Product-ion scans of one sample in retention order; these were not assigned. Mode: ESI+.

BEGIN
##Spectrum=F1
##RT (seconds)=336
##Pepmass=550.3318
M/Z,Abundance
85.0306,129
102.9709,125
158.9989,238
166.9944,129
169.0491,168
172.1403,176
177.0114,215
179.0149,125
181.0418,129
182.9939,129
184.0041,133
189.0005,203
194.0549,133
199.1671,226
203.0167,398
211.1307,636
227.1060,222
245.0323,316
245.1111,152
260.1637,312
263.0476,316
263.1167,226
291.1346,140
305.1259,172
329.1372,207
331.1366,133
335.1293,160
355.1493,172
357.1875,999
373.1577,168
383.2025,199
399.2430,183
407.2765,644
409.1784,343
410.1762,180
493.2688,129
END

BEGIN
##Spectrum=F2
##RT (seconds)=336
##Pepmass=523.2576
M/Z,Abundance
200.1037,47
239.0451,47
242.1595,51
300.0957,77
376.9643,45
408.8089,63
426.9193,47
523.2535,999
END

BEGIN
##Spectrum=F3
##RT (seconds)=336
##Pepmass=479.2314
M/Z,Abundance
148.1212,26
159.0038,30
174.0607,31
230.9258,31
245.0945,18
246.1134,23
263.1270,22
275.1307,39
277.0052,22
287.1212,18
322.1397,28
422.3614,34
477.3110,37
479.2292,999
END

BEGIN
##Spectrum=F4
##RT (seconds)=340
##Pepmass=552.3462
M/Z,Abundance
134.9945,115
153.1276,138
163.1505,128
179.0235,102
187.0601,128
193.1259,180
201.0040,102
203.0140,160
205.0782,121
211.1317,475
221.1115,105
227.0964,118
239.1590,203
245.0293,193
260.1680,102
263.0507,134
281.1153,239
286.1823,144
290.1533,111
291.1448,147
297.1386,108
304.1729,121
313.1253,183
315.1423,102
329.1187,183
357.1891,580
384.2513,124
385.2189,203
391.1603,193
401.1767,121
407.2656,197
409.1676,121
409.2934,999
437.2054,183
443.2604,170
462.2783,141
END

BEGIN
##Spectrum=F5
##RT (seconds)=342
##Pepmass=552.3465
M/Z,Abundance
107.0859,128
159.0018,190
159.0762,107
171.1383,99
177.0114,99
183.0090,96
185.0131,139
189.0005,104
211.1269,374
214.1251,91
221.0312,200
239.1652,104
245.0291,118
273.1345,227
281.1368,91
286.1716,120
287.1175,104
297.1400,96
305.1266,168
313.0992,142
319.1543,112
330.1284,91
357.1871,563
358.1829,182
385.2163,155
407.2675,158
409.1764,160
409.2927,999
410.2925,115
411.2230,102
419.1898,91
425.2478,147
447.4289,102
462.2819,91
535.3734,93
548.8893,136
END

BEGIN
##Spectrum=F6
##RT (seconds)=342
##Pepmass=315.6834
M/Z,Abundance
99.0444,64
132.0443,74
146.0640,508
147.0527,115
158.9868,129
159.0636,105
160.0746,91
161.0842,95
173.0821,74
174.0608,251
174.1533,68
175.0616,999
176.0683,366
184.0722,112
186.0604,112
188.0690,528
189.0744,223
194.9884,108
198.0981,74
200.0757,108
201.0787,98
202.0881,71
203.0798,95
211.0884,95
215.0927,108
227.1060,71
230.1129,91
233.0325,88
250.9468,74
258.1466,71
277.9928,78
296.3289,342
297.3350,139
298.3317,108
312.3789,98
313.3751,95
END

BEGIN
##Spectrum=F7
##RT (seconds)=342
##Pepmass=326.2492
M/Z,Abundance
97.0690,33
139.0038,34
146.0300,81
159.0025,41
159.0684,209
160.0789,37
163.0154,34
171.0216,37
172.0754,204
173.0606,42
179.0081,35
181.0419,40
184.0748,204
185.0817,220
186.0902,108
189.0420,61
202.1014,40
203.0218,100
203.0781,81
205.7971,34
207.0425,35
217.0767,70
221.1040,93
227.0900,44
245.1090,102
249.1362,62
255.1304,147
257.1133,35
263.1159,79
273.1340,160
275.1424,35
291.1493,52
305.1298,42
313.1314,38
324.2138,40
326.2453,999
END

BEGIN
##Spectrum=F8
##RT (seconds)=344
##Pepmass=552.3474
M/Z,Abundance
83.0879,168
92.9872,179
120.0264,185
168.9938,168
171.1384,195
181.1649,250
185.0093,261
187.0603,163
191.0215,212
211.1360,602
221.0268,353
229.1568,195
231.1148,288
239.1793,163
251.0843,163
263.0523,190
263.1180,348
268.1763,185
284.6964,206
287.1304,174
288.1268,239
301.1305,233
312.1511,190
313.1019,282
323.1540,201
329.1380,364
331.1500,310
354.7893,223
357.1855,765
385.2144,483
391.1656,217
401.1898,195
409.2959,999
424.2240,185
443.2690,293
465.2553,320
END

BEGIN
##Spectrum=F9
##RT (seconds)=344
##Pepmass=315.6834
M/Z,Abundance
119.0716,50
126.0710,59
130.0632,69
132.0371,69
132.0883,59
146.0604,88
158.0730,71
159.0620,44
160.0022,65
161.0474,69
172.0736,61
173.9768,69
174.0566,155
175.0624,999
176.0697,143
185.0866,63
186.0579,231
187.0648,65
188.0683,369
189.0813,65
198.0982,63
202.0893,99
203.0904,59
214.0860,57
215.0939,71
216.1002,55
221.1044,69
231.0907,46
233.8507,65
244.1624,57
256.1332,69
258.1468,65
296.1998,82
296.3305,212
313.1880,105
313.3745,107
END

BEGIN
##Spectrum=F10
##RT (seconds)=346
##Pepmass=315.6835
M/Z,Abundance
72.1021,89
91.0552,62
128.0540,56
144.0845,46
146.0614,205
147.0659,100
159.0683,118
160.0717,60
161.0116,41
174.0553,116
174.1282,41
175.0636,999
177.0166,52
177.1015,48
184.1167,56
186.0519,93
187.0604,41
188.0717,433
189.0703,189
190.0801,50
201.0699,56
202.0925,149
212.1085,62
216.1003,124
217.0971,66
221.0760,73
225.0553,50
244.1335,73
264.1209,62
269.2003,64
273.1385,52
291.1534,56
296.3350,201
297.3419,60
313.2488,50
313.3652,193
END

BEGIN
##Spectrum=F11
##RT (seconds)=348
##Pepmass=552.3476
M/Z,Abundance
85.0295,169
158.9959,191
169.0476,270
185.0098,183
191.0214,382
203.0245,161
211.1294,778
227.0918,164
229.1375,153
231.1364,147
237.1133,164
239.1619,693
245.0291,205
245.1081,371
255.1242,169
263.0431,410
263.1087,309
273.1368,251
281.0535,183
287.1147,319
291.1410,281
305.1225,169
313.1250,197
317.1275,292
331.1447,229
333.1597,339
357.1888,846
375.1722,147
385.2183,374
391.1637,232
409.1778,355
409.2903,999
426.2707,156
437.2079,169
443.2716,164
461.2820,268
END

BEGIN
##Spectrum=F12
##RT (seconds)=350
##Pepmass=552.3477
M/Z,Abundance
116.9874,194
123.1186,92
169.0511,95
174.0105,95
177.0082,147
185.0036,92
187.0517,140
191.0303,102
201.1060,92
203.0254,140
211.1312,999
221.0182,99
239.1634,106
245.0333,276
245.1070,222
255.1549,133
263.0483,273
287.1932,89
291.1454,191
294.1849,99
296.1670,106
317.1193,102
331.1413,89
340.3254,109
357.1897,464
359.1732,116
384.0894,109
385.2148,273
399.0479,126
401.4198,112
409.2927,743
410.2906,266
412.1931,92
443.2728,167
443.9844,106
550.6205,109
END

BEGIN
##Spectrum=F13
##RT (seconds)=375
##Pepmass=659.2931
M/Z,Abundance
243.1223,75
244.1371,75
282.1419,62
341.3160,75
360.1999,62
391.1674,91
481.1687,52
523.9411,49
581.2260,34
582.2564,36
596.7031,78
639.4026,96
659.2872,999
END

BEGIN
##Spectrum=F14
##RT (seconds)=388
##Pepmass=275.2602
M/Z,Abundance
95.0882,143
158.0644,109
159.0711,200
173.0442,90
175.0631,999
176.0649,95
184.0641,143
188.0677,466
200.0670,124
202.0884,86
209.9594,90
273.1880,124
END

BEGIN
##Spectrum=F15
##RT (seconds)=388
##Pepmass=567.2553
M/Z,Abundance
182.0834,57
183.1054,48
231.0898,61
238.1288,61
251.1378,53
260.1775,50
261.1559,55
265.2562,80
266.0753,55
266.2685,46
270.1832,50
280.1322,50
284.2975,72
286.1866,50
293.1787,57
294.0610,999
295.0569,240
301.2443,61
310.3170,67
314.1464,55
325.0971,44
331.2082,67
363.1570,76
365.1762,57
399.0590,111
400.2058,55
433.1702,65
438.2661,44
438.7199,95
439.2408,78
484.5013,86
485.4086,59
488.0574,53
528.3849,44
567.2474,208
END

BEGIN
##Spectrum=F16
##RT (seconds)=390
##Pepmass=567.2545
M/Z,Abundance
95.0821,58
96.0916,70
198.0887,55
209.2029,58
254.1572,75
265.2671,107
267.0313,98
283.2455,153
284.2978,70
286.1817,249
293.8913,38
294.0602,999
295.0678,350
296.0783,142
296.2099,84
297.0772,55
302.1081,67
322.8945,58
325.0514,70
327.0426,70
330.0581,75
338.0733,61
408.1768,55
523.9551,61
526.3946,67
529.4848,130
564.4832,58
567.2509,458
END

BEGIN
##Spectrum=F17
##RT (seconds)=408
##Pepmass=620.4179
M/Z,Abundance
89.0590,66
101.9578,100
144.0764,78
179.0487,73
207.0513,49
211.0880,54
233.0710,61
261.1246,85
286.1788,64
288.2018,56
323.1467,73
347.2055,66
360.2360,61
508.4169,76
514.4567,49
519.1952,71
608.3904,51
620.4125,999
END

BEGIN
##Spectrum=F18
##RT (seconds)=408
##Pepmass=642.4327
M/Z,Abundance
89.0590,118
158.1207,77
166.0893,111
167.1012,77
172.1149,74
188.0987,124
210.1167,102
274.1689,74
280.1325,74
284.2656,74
288.1952,71
376.1721,77
377.2112,59
385.2384,87
461.2314,74
463.2459,68
471.1264,121
598.9001,77
639.4345,65
642.4247,999
END

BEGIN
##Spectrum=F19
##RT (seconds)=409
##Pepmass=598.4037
M/Z,Abundance
100.0235,49
126.0636,49
140.0727,37
146.0956,39
175.0626,85
177.1094,51
188.0724,41
200.1124,44
244.1370,41
256.2039,34
271.1902,37
272.1989,41
278.1623,34
289.1988,29
293.1245,49
296.1991,41
298.2100,48
300.0731,51
312.2022,56
314.2212,41
316.2403,32
329.0631,41
341.2452,41
388.1966,54
422.2428,41
453.2308,59
483.1559,36
561.4284,41
578.3179,36
595.3583,39
596.2824,49
596.4847,32
598.4002,999
END

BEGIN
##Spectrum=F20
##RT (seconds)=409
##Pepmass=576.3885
M/Z,Abundance
113.1312,101
116.0582,143
216.1278,133
260.1573,239
262.1762,170
271.1902,112
286.1764,250
287.1830,122
288.1894,893
289.1982,149
308.1988,101
330.2204,106
331.1708,112
361.1317,101
362.7446,112
456.3437,138
487.3401,122
531.3641,128
573.4202,282
574.4369,85
576.3895,999
END

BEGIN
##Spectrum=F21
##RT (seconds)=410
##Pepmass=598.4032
M/Z,Abundance
73.0739,53
133.0862,35
177.1095,49
237.1172,29
238.1194,43
241.1090,56
242.1592,29
260.1882,38
270.1836,40
282.1847,44
284.1798,49
286.1764,119
289.1549,31
296.1992,44
298.2101,29
299.2567,32
300.0910,63
312.1955,35
313.3340,34
314.2112,197
315.2211,32
332.1229,41
334.1239,37
378.2148,49
391.2293,38
465.2513,38
469.3298,43
471.4034,29
486.3418,34
493.2965,32
554.3527,29
596.3037,34
598.3972,999
END

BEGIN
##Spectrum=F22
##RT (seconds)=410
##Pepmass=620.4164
M/Z,Abundance
177.1095,68
179.1171,50
180.0481,83
196.0398,71
220.2044,81
221.1229,73
260.1662,53
262.1764,50
277.1534,66
286.1819,76
287.1424,55
289.1766,91
300.2279,61
309.2853,66
377.2238,63
421.2220,53
481.2692,40
515.3972,76
564.1505,53
617.4238,83
620.4121,999
END

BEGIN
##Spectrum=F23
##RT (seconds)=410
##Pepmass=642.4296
M/Z,Abundance
83.1051,99
144.0765,99
157.0965,75
193.1589,104
211.1033,59
219.1180,83
276.1463,91
283.2672,67
286.1758,147
288.2179,67
300.2389,56
304.1948,99
353.2774,99
497.3964,64
576.8782,64
577.3835,56
590.3983,56
594.3400,64
616.6252,53
639.4268,59
642.4275,999
END

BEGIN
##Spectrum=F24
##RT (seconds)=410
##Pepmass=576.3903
M/Z,Abundance
119.0922,75
133.0862,117
172.0713,86
188.1075,67
202.9174,61
218.9388,61
260.1601,178
270.1522,75
271.2429,95
286.1871,223
287.1865,211
288.1955,537
289.1983,284
301.2559,86
303.1729,78
308.3444,58
314.2079,75
315.2308,78
366.2373,58
374.1352,70
380.2878,67
402.8376,89
420.2284,53
456.2486,58
495.3373,81
534.8671,53
544.2689,72
573.3777,61
574.3902,72
576.3827,999
END

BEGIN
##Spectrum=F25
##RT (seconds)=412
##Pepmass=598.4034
M/Z,Abundance
159.0715,31
166.0894,30
175.0879,36
177.1095,46
200.0764,32
213.1210,27
239.1236,33
258.1461,37
260.1779,26
261.1658,45
273.2094,32
283.1906,30
286.1748,81
287.1789,90
288.1945,82
290.1963,30
298.2211,37
302.1859,40
312.2031,28
314.2086,39
366.1640,31
376.3329,26
377.2577,55
392.1880,32
406.2734,39
428.2103,28
429.2794,33
431.5142,55
445.2331,39
455.2415,27
476.8439,28
567.9720,33
570.9533,30
595.3490,36
596.2928,167
598.3953,999
END

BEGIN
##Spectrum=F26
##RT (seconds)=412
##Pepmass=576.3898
M/Z,Abundance
133.0899,456
175.0626,386
211.1344,508
244.8946,403
253.7917,438
261.1761,403
272.2094,368
283.1813,561
286.1733,859
287.1747,351
288.2018,894
314.2045,491
326.3170,526
333.1923,368
347.1937,456
354.3084,579
391.0906,333
431.1435,368
487.2136,421
537.3021,999
569.8116,386
573.5607,351
574.3956,526
END

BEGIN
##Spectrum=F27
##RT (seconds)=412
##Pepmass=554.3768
M/Z,Abundance
71.0881,43
122.0667,56
144.0764,112
166.0894,72
172.1066,40
177.1095,35
239.1252,52
240.1202,44
245.1740,34
246.1430,47
249.1522,32
260.1573,38
272.1953,46
286.1495,59
288.1683,30
313.2663,49
325.1781,37
340.2452,34
371.1819,32
394.8434,38
418.2315,41
511.3965,28
515.3392,38
550.6070,43
551.2054,32
551.3827,65
551.6153,93
552.3948,34
554.3692,999
END

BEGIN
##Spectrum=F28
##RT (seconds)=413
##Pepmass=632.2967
M/Z,Abundance
141.9650,50
148.1210,73
237.9718,65
260.1471,121
286.1819,55
337.1951,60
340.2216,63
373.2233,48
384.1009,55
385.2885,70
448.2509,58
477.2337,60
599.3996,50
619.2395,48
632.2932,999
END

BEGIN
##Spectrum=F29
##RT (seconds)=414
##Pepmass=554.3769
M/Z,Abundance
157.0489,22
207.1252,38
260.1682,28
287.1538,28
313.2783,19
329.2374,28
371.2933,27
375.1847,36
385.2394,22
435.2173,21
437.4942,27
470.4085,21
483.2973,30
534.5145,27
541.2703,26
550.4139,25
550.6284,42
551.3766,49
551.6528,38
552.3823,53
552.6536,37
554.3752,999
END

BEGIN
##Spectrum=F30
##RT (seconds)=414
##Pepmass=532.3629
M/Z,Abundance
80.0544,92
89.0652,92
176.1188,41
177.1099,129
207.0518,72
210.1173,76
215.0801,46
217.1671,55
237.2256,48
274.1747,59
275.1732,46
276.1532,44
300.2064,55
312.1849,46
325.2708,46
330.2560,57
377.1998,46
403.7217,50
435.2173,72
443.2995,48
507.4988,44
511.3976,52
529.3984,116
532.3589,999
END

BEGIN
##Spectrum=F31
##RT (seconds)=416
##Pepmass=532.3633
M/Z,Abundance
90.9761,43
95.0885,36
106.0004,37
177.1097,37
246.1430,36
254.0765,29
258.1968,32
260.1523,26
270.1840,51
272.2099,29
273.1572,32
358.3035,40
368.1921,36
370.2253,46
464.6609,31
487.3269,32
529.3904,42
530.4559,45
532.3585,999
END

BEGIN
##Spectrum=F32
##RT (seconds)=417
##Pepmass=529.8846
M/Z,Abundance
85.0983,754
177.1097,591
188.1077,693
211.1162,510
219.1655,652
229.1566,510
240.1304,510
242.1595,387
257.1337,489
258.1466,999
270.1735,550
271.1907,795
274.1483,612
275.1201,387
276.1149,428
291.1857,734
293.1250,489
301.2120,469
342.1177,612
481.2392,387
488.3265,428
527.3733,979
END

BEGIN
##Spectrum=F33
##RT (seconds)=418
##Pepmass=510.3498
M/Z,Abundance
110.1078,86
172.1116,148
286.0311,89
339.0237,65
381.2581,65
403.0681,67
442.3062,83
472.3313,83
507.3639,65
508.4245,54
510.3446,999
END

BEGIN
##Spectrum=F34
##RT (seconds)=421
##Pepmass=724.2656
M/Z,Abundance
67.0528,29
223.0496,21
255.1661,23
263.0768,30
279.1092,30
286.1960,26
333.0415,39
335.0238,22
359.0442,46
360.0537,25
399.0800,33
400.0752,25
401.0639,58
415.1051,48
416.1039,32
417.1045,25
436.1239,27
481.0599,22
549.2120,31
558.1597,28
627.1824,27
630.4286,25
657.0142,22
667.2061,126
668.2098,38
669.2225,31
683.2357,999
684.2446,186
685.2308,436
685.4343,102
686.2444,94
686.4355,36
700.2307,28
701.2416,33
721.3641,76
722.3754,22
END

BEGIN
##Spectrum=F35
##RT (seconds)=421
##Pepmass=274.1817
M/Z,Abundance
120.0479,56
130.0676,62
146.0597,69
147.0710,113
159.0728,79
172.0793,41
174.0501,68
175.0640,593
186.0553,58
188.0693,158
200.0857,53
201.0797,38
214.0726,41
261.1985,47
272.2008,543
274.1851,999
END

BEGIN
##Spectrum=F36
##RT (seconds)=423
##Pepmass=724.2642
M/Z,Abundance
83.0538,60
205.1414,45
236.9434,49
241.1993,50
244.9475,49
284.2907,52
287.0379,39
289.1909,49
311.0178,55
330.2940,50
333.0279,59
334.0347,49
337.1524,52
352.1445,45
359.0538,40
367.0783,42
381.0719,42
414.2443,39
415.0925,55
439.2067,47
493.1388,52
549.2007,65
571.0365,64
579.5104,96
627.1782,45
667.2029,274
668.1978,60
669.2133,54
678.1471,45
683.2412,999
684.2451,307
685.2397,395
685.4446,351
686.2578,109
686.4382,213
722.3835,40
END

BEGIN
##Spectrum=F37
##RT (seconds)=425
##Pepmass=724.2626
M/Z,Abundance
242.2010,36
260.1700,34
261.1682,37
271.2137,34
279.1127,38
286.1773,46
292.9962,30
333.0497,30
349.0501,53
359.0540,94
361.0382,46
381.0747,49
397.0972,30
400.0825,50
403.1098,34
415.1161,57
417.0881,29
433.1593,31
479.0462,43
495.2667,62
495.3983,39
579.5417,39
607.3849,46
613.1376,42
630.1614,50
667.2079,211
668.2003,51
669.1920,54
670.1927,49
683.2354,999
684.2398,348
685.2321,510
685.4394,903
686.2303,162
686.4435,254
701.2368,34
END

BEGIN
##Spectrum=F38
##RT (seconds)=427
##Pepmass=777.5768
M/Z,Abundance
177.1190,42
258.1476,61
260.1670,514
261.1701,246
262.1794,101
263.1385,63
286.1807,252
287.1656,50
288.2017,197
301.1580,55
321.2151,48
436.2433,44
445.3164,61
560.4656,40
777.5746,999
END

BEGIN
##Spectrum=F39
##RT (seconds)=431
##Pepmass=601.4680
M/Z,Abundance
86.0947,29
258.1562,32
260.1677,53
261.1665,28
262.1821,18
286.1816,46
313.1871,18
316.2288,18
317.2384,24
325.1319,14
348.3583,28
419.2224,14
427.2213,18
495.3935,16
527.4187,24
533.6143,18
537.3803,31
599.4185,25
601.4642,999
END

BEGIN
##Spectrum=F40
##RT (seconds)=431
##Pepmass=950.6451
M/Z,Abundance
286.1806,999
287.1846,168
288.1953,722
289.1965,131
END

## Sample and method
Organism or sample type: Pseudomonas aeruginosa
Instrument: microTOF LC
Sample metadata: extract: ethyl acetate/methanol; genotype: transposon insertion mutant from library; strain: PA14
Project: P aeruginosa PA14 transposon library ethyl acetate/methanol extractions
